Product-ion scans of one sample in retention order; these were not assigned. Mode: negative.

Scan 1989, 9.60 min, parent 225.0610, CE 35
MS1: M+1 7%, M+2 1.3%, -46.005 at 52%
+++, above 20% of base peak: [179.0254]

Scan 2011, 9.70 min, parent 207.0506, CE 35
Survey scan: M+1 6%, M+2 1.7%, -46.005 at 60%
+++, above 20% of base peak: [161.0386]
+, below 5%: [173.0477]

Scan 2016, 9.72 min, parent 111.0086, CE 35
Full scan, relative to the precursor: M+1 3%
+++, above 20% of base peak: [66.9741]

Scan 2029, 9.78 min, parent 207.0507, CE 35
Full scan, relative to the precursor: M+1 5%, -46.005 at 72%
+++, above 20% of base peak: [160.9786]
++, 5-20%: [173.1528]
+, below 5%: [73.9483]

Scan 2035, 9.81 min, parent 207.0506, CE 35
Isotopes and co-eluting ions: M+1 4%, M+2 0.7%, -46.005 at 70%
+++, above 20% of base peak: [161.1086]
++, 5-20%: [74.0924 173.0999]
+, below 5%: [163.0437]

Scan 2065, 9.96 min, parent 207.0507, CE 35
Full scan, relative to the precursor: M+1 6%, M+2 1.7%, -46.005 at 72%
+++, above 20% of base peak: [161.0215 173.1205]
++, 5-20%: [74.0258 163.0834]
+, below 5%: [189.0272]

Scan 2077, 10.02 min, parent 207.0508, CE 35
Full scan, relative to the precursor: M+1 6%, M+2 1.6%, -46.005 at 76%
+++, above 20% of base peak: [160.9819 173.1375]
++, 5-20%: [74.0028 162.9656]
+, below 5%: [189.0571]

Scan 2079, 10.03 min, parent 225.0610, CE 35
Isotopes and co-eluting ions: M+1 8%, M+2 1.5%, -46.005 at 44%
+++, above 20% of base peak: [179.0511]

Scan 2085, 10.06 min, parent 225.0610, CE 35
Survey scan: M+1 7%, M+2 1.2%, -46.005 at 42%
+++, above 20% of base peak: [179.0495]

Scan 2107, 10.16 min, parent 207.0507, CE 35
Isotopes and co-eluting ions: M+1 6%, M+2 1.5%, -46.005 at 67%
+++, above 20% of base peak: [161.0635 173.0535]
++, 5-20%: [74.0497 163.0638]

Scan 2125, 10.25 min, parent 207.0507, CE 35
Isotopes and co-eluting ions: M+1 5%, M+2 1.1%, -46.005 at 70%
+++, above 20% of base peak: [160.9664 173.0929]
++, 5-20%: [74.0701]
+, below 5%: [163.0504]

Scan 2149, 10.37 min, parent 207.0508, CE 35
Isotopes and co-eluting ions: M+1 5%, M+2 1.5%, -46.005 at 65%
+++, above 20% of base peak: [161.1013 173.1120]
++, 5-20%: [74.0409 163.0662]
+, below 5%: [189.0912]

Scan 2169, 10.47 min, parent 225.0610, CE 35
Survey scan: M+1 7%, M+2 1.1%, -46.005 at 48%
+++, above 20% of base peak: [178.9654]

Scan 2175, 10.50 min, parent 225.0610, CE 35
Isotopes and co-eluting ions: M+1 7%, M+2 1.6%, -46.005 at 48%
+++, above 20% of base peak: [178.9254]

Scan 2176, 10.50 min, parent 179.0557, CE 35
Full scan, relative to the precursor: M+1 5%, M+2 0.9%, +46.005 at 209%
+++, above 20% of base peak: [89.0359 118.9826 131.0010 143.0836 161.0036]
++, 5-20%: [86.9968 101.0939 113.0820 135.0750 149.0459]

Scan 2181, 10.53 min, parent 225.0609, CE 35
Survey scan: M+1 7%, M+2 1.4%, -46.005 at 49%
+++, above 20% of base peak: [178.9124]

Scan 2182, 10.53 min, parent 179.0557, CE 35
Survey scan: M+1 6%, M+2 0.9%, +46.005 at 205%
+++, above 20% of base peak: [89.0074 118.9157 131.0283 142.9967 160.9489]
++, 5-20%: [87.0378 113.0430 125.1089 135.1011 149.0220]

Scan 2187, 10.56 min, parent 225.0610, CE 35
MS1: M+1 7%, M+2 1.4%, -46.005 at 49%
+++, above 20% of base peak: [179.0640]

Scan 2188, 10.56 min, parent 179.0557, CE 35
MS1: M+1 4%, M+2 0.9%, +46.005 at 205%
+++, above 20% of base peak: [89.0485 113.0958 118.9804 131.0012 143.0012 160.9731]
++, 5-20%: [71.0846 87.0691 134.9838 148.9738]

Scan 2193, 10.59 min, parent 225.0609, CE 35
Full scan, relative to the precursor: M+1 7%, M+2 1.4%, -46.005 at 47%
+++, above 20% of base peak: [178.9666]

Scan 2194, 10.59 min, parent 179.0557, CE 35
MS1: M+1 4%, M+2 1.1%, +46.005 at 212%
+++, above 20% of base peak: [88.9688 113.0421 118.9959 130.9575 143.0140 160.9000]
++, 5-20%: [101.1053 125.0720 135.1243 149.0236]

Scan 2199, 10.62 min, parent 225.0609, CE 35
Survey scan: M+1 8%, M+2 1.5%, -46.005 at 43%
+++, above 20% of base peak: [178.9767]

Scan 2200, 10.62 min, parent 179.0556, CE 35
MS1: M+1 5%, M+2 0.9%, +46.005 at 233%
+++, above 20% of base peak: [89.0370 113.0498 119.0208 131.0070 143.0921 161.1448]
++, 5-20%: [71.0471 87.0531 101.0332 148.8973]

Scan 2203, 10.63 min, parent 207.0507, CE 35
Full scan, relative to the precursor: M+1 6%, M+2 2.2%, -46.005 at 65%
+++, above 20% of base peak: [161.0102 173.0672]
++, 5-20%: [74.0419]
+, below 5%: [162.9830]

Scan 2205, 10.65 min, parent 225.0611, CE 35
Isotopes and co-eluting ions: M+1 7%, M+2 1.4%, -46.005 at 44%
+++, above 20% of base peak: [178.9737]

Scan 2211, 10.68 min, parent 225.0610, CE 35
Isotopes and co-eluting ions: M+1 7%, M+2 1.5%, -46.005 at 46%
+++, above 20% of base peak: [179.0390]

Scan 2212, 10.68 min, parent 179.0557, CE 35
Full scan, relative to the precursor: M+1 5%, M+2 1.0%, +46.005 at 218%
+++, above 20% of base peak: [88.9434 119.0844 131.0381 143.0100 160.9400]
++, 5-20%: [70.9666 101.0440 113.0432 125.1483 135.0644]

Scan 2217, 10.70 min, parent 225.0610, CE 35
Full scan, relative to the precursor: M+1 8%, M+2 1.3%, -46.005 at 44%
+++, above 20% of base peak: [178.9833]

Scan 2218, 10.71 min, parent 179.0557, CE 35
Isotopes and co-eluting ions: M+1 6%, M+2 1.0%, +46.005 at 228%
+++, above 20% of base peak: [89.0468 118.9704 131.0285 143.0380 160.9669]
++, 5-20%: [71.0710 87.0541 101.0275 113.1067 135.0874]

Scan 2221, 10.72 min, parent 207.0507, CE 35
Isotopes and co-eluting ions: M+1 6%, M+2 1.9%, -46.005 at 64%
+++, above 20% of base peak: [161.0875 173.1400]
++, 5-20%: [74.0575 163.0445]

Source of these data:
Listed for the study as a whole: Jatropha curcas, blank sample
MS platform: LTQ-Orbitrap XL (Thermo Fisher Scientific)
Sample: dev stage: stage 3; isolate: KDRI2022_SE15_JC0003; organism: Jatropha curcas
Project: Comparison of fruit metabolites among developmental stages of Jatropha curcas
